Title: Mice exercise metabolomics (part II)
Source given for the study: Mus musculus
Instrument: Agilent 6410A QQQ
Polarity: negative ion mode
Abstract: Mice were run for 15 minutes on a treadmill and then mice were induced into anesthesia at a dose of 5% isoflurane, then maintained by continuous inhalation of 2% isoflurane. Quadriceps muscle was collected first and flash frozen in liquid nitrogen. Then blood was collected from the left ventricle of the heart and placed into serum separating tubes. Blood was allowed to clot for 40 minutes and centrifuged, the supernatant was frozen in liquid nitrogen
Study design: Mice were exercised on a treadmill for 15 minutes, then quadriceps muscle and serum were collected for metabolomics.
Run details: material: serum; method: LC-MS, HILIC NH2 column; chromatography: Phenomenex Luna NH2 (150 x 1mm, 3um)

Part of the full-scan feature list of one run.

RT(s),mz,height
1143,339.043,1.2e3
1143,313.915,1.1e3
1143,143.115,9.7e2
1143,174.063,9.6e2
1143,806.991,8.9e2
1143,259.824,8.6e2
1143,156.951,8.5e2
1143,276.939,8.2e2
1144,156.957,1.0e3
1145,199.811,1.6e3
1145,221.851,1.3e3
1145,449.293,1.3e3
1145,440.881,9.0e2
1147,290.916,9.1e2
1148,274.888,1.1e3
1148,143.110,1.1e3
1148,519.277,7.6e2
1149,297.826,2.0e3
1149,214.918,1.8e3
1149,311.912,1.6e3
1149,248.049,1.0e3
1150,335.906,1.4e3
1150,195.037,9.1e2
1150,259.820,8.9e2
1150,333.806,8.2e2
1150,177.044,7.4e2
1150,141.020,7.4e2
1151,196.908,1.5e3
1152,157.126,1.5e3
1152,134.899,1.4e3
1152,211.936,1.3e3
1152,444.244,1.1e3
1152,293.891,7.9e2
1153,162.843,2.1e3
1153,209.067,1.0e3
1154,325.020,1.6e3
1154,461.275,1.4e3
1154,198.956,8.2e2
1155,160.847,1.9e3
1155,165.026,8.4e2
1156,194.911,1.9e3
1156,283.270,1.8e3
1156,227.949,1.7e3
1156,272.890,1.1e3
1156,121.034,9.8e2
1156,322.937,8.0e2
1157,401.914,1.4e3
1157,166.977,1.2e3
1157,149.969,1.2e3
1157,294.998,8.5e2
1157,331.920,8.3e2
1158,157.129,1.5e3
1158,635.360,1.4e3
1158,177.048,8.3e2
1159,297.829,2.0e3
1159,193.060,9.5e2
1160,195.813,2.0e3
1160,433.300,1.7e3
1161,162.840,1.9e3
1161,335.799,7.6e2
1162,196.908,1.5e3
1162,259.924,1.4e3
1162,274.883,9.6e2
1162,59.017,9.4e2
1162,115.079,7.8e2
1163,366.890,2.1e3
1163,176.048,1.4e3
1163,134.897,1.3e3
1163,199.806,1.2e3
1163,193.057,1.1e3
1163,470.259,7.9e2
1164,174.961,2.1e3
1164,248.051,7.4e2
1165,250.985,1.0e3
1165,259.819,9.7e2
1166,162.842,1.8e3
1166,337.906,1.4e3
1166,311.910,1.3e3
1166,170.837,8.5e2
1167,314.909,2.0e3
1167,155.950,1.2e3
1167,272.885,8.0e2
1168,249.043,2.1e3
1168,160.846,1.9e3
1168,325.024,1.8e3
1168,157.127,1.5e3
1168,289.913,1.4e3
1168,259.926,1.2e3
1168,212.934,1.1e3
1168,365.895,8.2e2
1169,221.845,1.1e3
1169,290.911,1.1e3
1169,274.886,1.1e3
1169,417.084,7.8e2
1170,339.038,1.2e3
1170,274.057,7.9e2
1171,335.905,1.4e3
1171,155.953,1.2e3
1171,329.927,8.8e2
1172,173.961,2.2e3
1173,214.920,1.9e3
1173,489.280,1.8e3
1173,268.909,1.1e3
1173,444.248,9.5e2
1174,283.269,1.8e3
1174,171.144,8.3e2
1174,331.925,7.9e2
1175,257.931,1.6e3
1175,261.061,1.6e3
1176,474.845,8.5e2
1177,162.845,1.9e3
1177,221.847,1.6e3
1177,259.926,1.4e3
1177,198.958,1.1e3
1177,380.907,8.3e2
1178,248.977,1.9e3
1178,515.286,8.8e2
1178,327.022,7.7e2
1179,194.915,1.6e3
1183,195.816,2.0e3
1183,501.269,1.1e3
1183,270.934,7.9e2
1183,294.895,7.4e2
1184,193.062,8.8e2
1185,270.944,7.9e2
1187,268.905,1.1e3
1187,260.925,1.1e3
1187,335.802,9.9e2
1187,407.283,8.4e2
1187,195.036,7.9e2
1188,327.021,8.7e2
1188,529.298,8.3e2
1188,637.360,7.4e2
1189,197.043,1.3e3
1189,177.044,1.0e3
1189,294.892,8.0e2
1190,337.902,1.5e3
1190,164.841,7.8e2
1191,333.804,7.9e2
1192,299.825,1.9e3
1192,211.937,1.5e3
1192,143.112,1.0e3
1192,474.849,9.5e2
1192,479.264,8.0e2
1193,257.929,1.8e3
1193,259.924,1.3e3
1193,134.897,1.2e3
1193,880.023,1.1e3
1193,115.080,1.1e3
1193,331.921,1.0e3
1193,395.873,8.2e2
1195,219.852,1.9e3
1195,272.890,1.1e3
1196,194.911,1.7e3
1196,177.039,8.4e2
1197,274.883,1.1e3
1197,193.059,9.3e2
1199,249.042,2.3e3
1199,208.075,1.2e3
1200,337.907,1.4e3
1200,259.821,1.1e3
1200,212.935,1.1e3
1200,143.115,8.9e2
1201,260.923,9.3e2
1203,501.266,9.8e2
1203,171.142,9.0e2
1204,132.874,7.5e2
1205,370.874,1.1e3
1205,290.912,1.1e3
1205,134.901,9.2e2
1205,115.083,8.9e2
1206,219.848,1.9e3
1206,293.895,9.1e2
1206,442.868,8.7e2
1207,285.104,1.3e3
1208,160.844,1.9e3
1208,338.901,1.2e3
1208,209.069,9.0e2
1208,398.868,7.7e2
1209,365.893,9.8e2
1209,250.990,8.7e2
1210,257.931,2.0e3
1210,337.902,1.5e3
1210,504.288,9.3e2
1211,174.959,2.2e3
1211,268.905,9.4e2
1211,274.053,7.4e2
1212,313.916,1.2e3
1212,272.888,1.0e3
1214,134.895,1.4e3
1215,193.056,9.7e2
1215,329.927,9.3e2
1216,197.046,1.2e3
1216,177.046,8.1e2
1217,173.960,2.2e3
1217,283.266,1.5e3
1217,461.271,1.1e3
1217,339.035,1.0e3
1217,830.099,8.1e2
1218,194.908,1.8e3
1218,334.148,9.7e2
1219,257.934,1.8e3
1219,134.898,9.6e2
1219,198.963,8.8e2
1219,263.061,8.5e2
1219,518.854,7.7e2
1220,162.842,1.6e3
1221,255.830,2.2e3
1221,283.270,1.8e3
1221,209.073,9.7e2
1222,270.941,8.2e2
1222,174.064,7.8e2
1222,248.046,7.7e2
1223,299.822,1.9e3
1223,414.878,7.8e2
1224,311.914,1.8e3
1225,157.128,1.8e3
1225,433.300,1.5e3
1225,477.268,1.2e3
1225,193.059,9.9e2
1225,501.274,7.7e2
1225,233.065,7.6e2
1227,199.810,1.3e3
1227,115.079,1.1e3
1227,294.893,9.3e2
1228,195.814,1.8e3
1228,155.951,1.4e3
1229,257.822,2.2e3
1229,335.908,1.7e3
1229,194.913,1.4e3
1229,212.934,8.9e2
1230,162.845,1.5e3
1230,261.063,1.3e3
1230,211.937,1.2e3
1230,449.294,8.0e2
1231,260.926,1.2e3
1232,311.911,1.5e3
1232,331.923,1.0e3
1233,380.914,8.3e2
1234,313.912,1.5e3
1234,259.927,1.5e3
1235,440.874,1.2e3
1236,365.891,1.3e3
1236,488.287,1.1e3
1236,212.933,9.7e2
1236,134.894,9.3e2
1236,515.281,8.3e2
1236,806.987,7.7e2
1237,444.243,9.5e2
1238,157.125,1.2e3
1238,199.807,1.2e3
1238,250.984,8.7e2
1238,186.977,8.2e2
1238,230.917,7.4e2
1239,196.906,1.5e3
1239,370.873,1.1e3
1239,397.870,8.5e2
1239,270.935,7.8e2
1240,197.041,1.0e3
1240,193.055,1.0e3
1241,331.917,9.0e2
1241,137.940,7.4e2
1242,337.902,1.7e3
1242,276.935,1.1e3
1242,274.884,1.1e3
1243,249.039,2.1e3
1243,219.849,2.0e3
1243,433.296,1.4e3
1243,209.067,8.9e2
1243,398.864,8.3e2
1244,293.896,9.8e2
1244,414.879,8.3e2
1245,160.845,1.7e3
1245,268.905,1.2e3
1245,191.021,1.1e3
1245,156.948,1.1e3
1245,339.040,9.2e2
1245,318.888,7.7e2
1246,174.958,2.2e3
1246,290.908,1.1e3
1246,143.109,1.0e3
1246,198.955,8.8e2
1246,806.991,7.6e2
1248,214.918,2.1e3
1248,233.063,7.8e2
1248,256.237,7.6e2
1249,461.272,1.3e3
1249,339.034,8.6e2
1250,477.268,1.2e3
1252,186.977,9.2e2
1253,174.960,2.2e3
1253,160.848,1.7e3
1253,299.825,1.6e3
1253,219.850,1.4e3
1253,191.025,1.2e3
1253,313.915,1.2e3
1253,143.112,9.6e2
1253,505.277,8.6e2
1253,398.866,8.5e2
1253,380.905,8.1e2
1254,261.059,1.5e3
1254,263.057,7.6e2
1255,283.266,1.7e3
1255,325.024,1.4e3
1255,221.847,1.2e3
1255,339.038,9.6e2
1256,335.904,2.0e3
1256,442.872,1.1e3
1256,193.058,9.2e2
1256,197.044,8.1e2
1256,129.096,7.4e2
1257,290.914,1.2e3
1258,196.909,1.7e3
1258,195.816,1.6e3
1258,259.926,1.6e3
1258,313.911,1.5e3
1258,311.914,1.4e3
1258,440.877,1.3e3
1262,249.044,2.0e3
1262,134.898,1.1e3
1263,194.912,1.9e3
1263,433.303,1.3e3
1263,395.871,8.1e2
1263,256.242,7.9e2
1264,208.074,1.1e3
1264,293.896,9.6e2
1264,171.143,8.4e2
1264,285.052,8.2e2
1265,162.843,1.8e3
1265,283.270,1.4e3
1266,318.891,7.5e2
1267,505.280,7.4e2
1268,199.811,1.2e3
1268,134.901,1.2e3
1268,272.891,1.0e3
1269,197.812,2.1e3
1269,59.018,9.2e2
1270,260.923,1.0e3
1270,329.929,8.4e2
1271,212.933,1.0e3
1271,208.079,1.0e3
1271,397.867,7.8e2
1272,444.246,7.9e2
1273,313.911,1.4e3
1274,299.824,1.6e3
1274,219.851,1.4e3
1274,294.899,7.6e2
1276,174.962,2.1e3
1276,290.913,1.2e3
1276,365.896,8.4e2
1278,155.953,1.7e3
1278,283.269,1.7e3
1278,196.908,1.7e3
1278,338.902,1.5e3
1278,331.922,1.1e3
1278,806.994,8.0e2
1279,176.050,1.6e3
1279,156.950,1.2e3
1279,274.888,8.9e2
1279,339.041,8.6e2
1279,248.046,8.1e2
1279,197.042,8.1e2
1280,257.822,2.0e3
1280,259.924,1.6e3
1280,157.129,1.6e3
1280,274.884,1.6e3
1282,276.936,1.2e3
1282,211.936,1.1e3
1283,134.896,9.6e2
1283,195.037,7.4e2
1284,248.977,1.4e3
1284,177.047,7.7e2
1285,160.846,1.7e3
1285,433.298,1.1e3
1286,257.928,2.1e3
1286,195.817,1.7e3
1286,518.853,1.1e3
1286,268.908,9.8e2
1286,329.926,7.5e2
1288,155.949,1.3e3
1288,115.080,8.6e2
1288,250.984,8.1e2
1289,370.873,1.1e3
1290,257.827,1.9e3
1290,156.953,1.1e3
1290,274.889,9.2e2
1290,488.287,8.7e2
1291,194.912,1.7e3
1291,285.107,1.3e3
1291,276.941,1.3e3
1291,208.080,1.2e3
1291,289.917,1.1e3
1291,397.871,9.4e2
1291,134.902,8.6e2
1291,414.884,8.2e2
1291,253.025,7.4e2
1292,337.905,1.9e3
1292,366.895,1.9e3
1294,209.074,8.1e2
1295,174.962,2.3e3
